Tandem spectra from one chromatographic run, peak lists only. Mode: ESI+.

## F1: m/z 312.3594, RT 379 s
<mz_values>296.876 289.922 282.031 267.108 251.207 249.184 229.100</mz_values>
<intensity_values>1486 3634 7931 2148 9999 5039 4297</intensity_values>

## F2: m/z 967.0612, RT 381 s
<mz_values>924.033 922.010 906.224 854.868 789.982 553.265 498.820 342.928 341.932 189.009</mz_values>
<intensity_values>2221 9999 2693 1817 5014 1683 1886 2558 2390 2593</intensity_values>

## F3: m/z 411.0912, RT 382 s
<mz_values>411.093 371.220 363.970 318.035 286.824 236.122 188.949 109.022</mz_values>
<intensity_values>9999 865 1135 1243 1009 991 919 1783</intensity_values>

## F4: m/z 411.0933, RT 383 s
<mz_values>411.091 366.909 318.140 293.065 264.933 171.047</mz_values>
<intensity_values>9999 1720 635 503 476 1772</intensity_values>

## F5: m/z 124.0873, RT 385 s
<mz_values>124.088 108.948 81.936</mz_values>
<intensity_values>9999 1809 3059</intensity_values>

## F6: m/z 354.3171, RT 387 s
<mz_values>354.318 331.302 326.288 314.292 313.272 237.114 228.128 202.873 163.112 125.137</mz_values>
<intensity_values>5078 9999 1894 2221 1843 1869 3889 1970 2551 2627</intensity_values>

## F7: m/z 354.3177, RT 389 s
<mz_values>354.322 350.306 336.304 331.300 288.810 267.256 259.045 228.124 113.081 99.064</mz_values>
<intensity_values>7304 1642 3137 9999 1960 1225 1520 3430 2744 2009</intensity_values>

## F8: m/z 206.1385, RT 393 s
<mz_values>206.142 197.060 190.001 188.129 102.053</mz_values>
<intensity_values>9999 669 238 3105 1031</intensity_values>

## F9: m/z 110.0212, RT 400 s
<mz_values>110.022 88.008</mz_values>
<intensity_values>9999 6104</intensity_values>

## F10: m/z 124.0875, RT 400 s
<mz_values>124.087 95.048</mz_values>
<intensity_values>9999 1382</intensity_values>

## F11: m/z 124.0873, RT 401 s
<mz_values>124.088 83.024</mz_values>
<intensity_values>9999 1821</intensity_values>

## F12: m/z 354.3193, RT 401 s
<mz_values>354.320 349.313 339.288 331.300 314.293 313.169 229.123 227.024 147.083 113.076</mz_values>
<intensity_values>9999 1540 1417 4372 2239 1520 1478 2320 2239 2998</intensity_values>

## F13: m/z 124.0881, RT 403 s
<mz_values>124.086 90.948 84.044</mz_values>
<intensity_values>9999 461 1243</intensity_values>

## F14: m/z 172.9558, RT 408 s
<mz_values>155.973 132.890 132.005 131.930 114.940 84.939</mz_values>
<intensity_values>1506 931 440 9999 1185 1235</intensity_values>

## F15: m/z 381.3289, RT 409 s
<mz_values>381.325 376.870 342.881 338.732 322.851 310.132 286.071 254.093 158.947 140.900</mz_values>
<intensity_values>9999 936 2408 1572 2074 1772 1772 1371 2174 2441</intensity_values>

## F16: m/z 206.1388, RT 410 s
<mz_values>206.142 189.129 188.126 170.115 147.040 95.049</mz_values>
<intensity_values>9999 970 2292 2444 227 491</intensity_values>

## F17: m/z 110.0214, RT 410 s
<mz_values>110.020 99.949 99.012 88.015 87.002</mz_values>
<intensity_values>9999 2479 3222 3513 3017</intensity_values>

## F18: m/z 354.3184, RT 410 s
<mz_values>354.320 336.323 331.306 295.280 267.229 240.886 228.119 121.071 117.076 95.016</mz_values>
<intensity_values>7553 2057 9999 1321 1651 1096 2237 1456 1351 1351</intensity_values>

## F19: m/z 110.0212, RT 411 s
<mz_values>110.018 99.948 98.017 97.010</mz_values>
<intensity_values>9999 5131 7016 3454</intensity_values>

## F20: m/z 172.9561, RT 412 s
<mz_values>172.953 156.978 153.960 131.930 130.935 90.903</mz_values>
<intensity_values>1500 1543 2739 9999 2695 1326</intensity_values>

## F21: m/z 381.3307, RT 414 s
<mz_values>381.331 378.243 366.313 328.885 266.067 229.999 197.191 181.873 112.036 82.949</mz_values>
<intensity_values>9999 1295 2409 1227 1340 1205 1409 1682 1614 1659</intensity_values>

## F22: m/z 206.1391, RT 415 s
<mz_values>206.141 170.117 165.972 102.043 76.077</mz_values>
<intensity_values>9999 450 496 542 1709</intensity_values>

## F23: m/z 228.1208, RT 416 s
<mz_values>228.126</mz_values>
<intensity_values>9999</intensity_values>

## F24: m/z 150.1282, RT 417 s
<mz_values>150.127 128.020 122.099</mz_values>
<intensity_values>9999 2005 2178</intensity_values>

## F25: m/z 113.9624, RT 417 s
<mz_values>114.090 113.962 113.071</mz_values>
<intensity_values>9999 2467 5698</intensity_values>

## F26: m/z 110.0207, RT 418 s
<mz_values>99.011</mz_values>
<intensity_values>9999</intensity_values>

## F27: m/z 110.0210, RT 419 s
<mz_values>110.022 107.018 86.008 77.001</mz_values>
<intensity_values>9999 5327 2763 3171</intensity_values>

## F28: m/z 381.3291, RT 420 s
<mz_values>381.329 379.260 366.307 357.057 295.189</mz_values>
<intensity_values>9999 881 1620 1875 511</intensity_values>

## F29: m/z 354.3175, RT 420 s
<mz_values>354.320 337.234 332.304 331.302 228.124 139.049 129.076 117.077 113.078 109.105</mz_values>
<intensity_values>9999 1778 1476 4902 1489 1054 1251 1014 1871 1317</intensity_values>

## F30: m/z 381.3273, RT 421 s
<mz_values>381.332 363.301 360.196 348.297 345.263 340.872 323.199 306.223 211.795 185.142</mz_values>
<intensity_values>9999 738 2140 1136 1155 1401 1193 928 1023 1117</intensity_values>

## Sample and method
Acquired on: maXis
Sample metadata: run type: blank
Study: skin swabs
Repository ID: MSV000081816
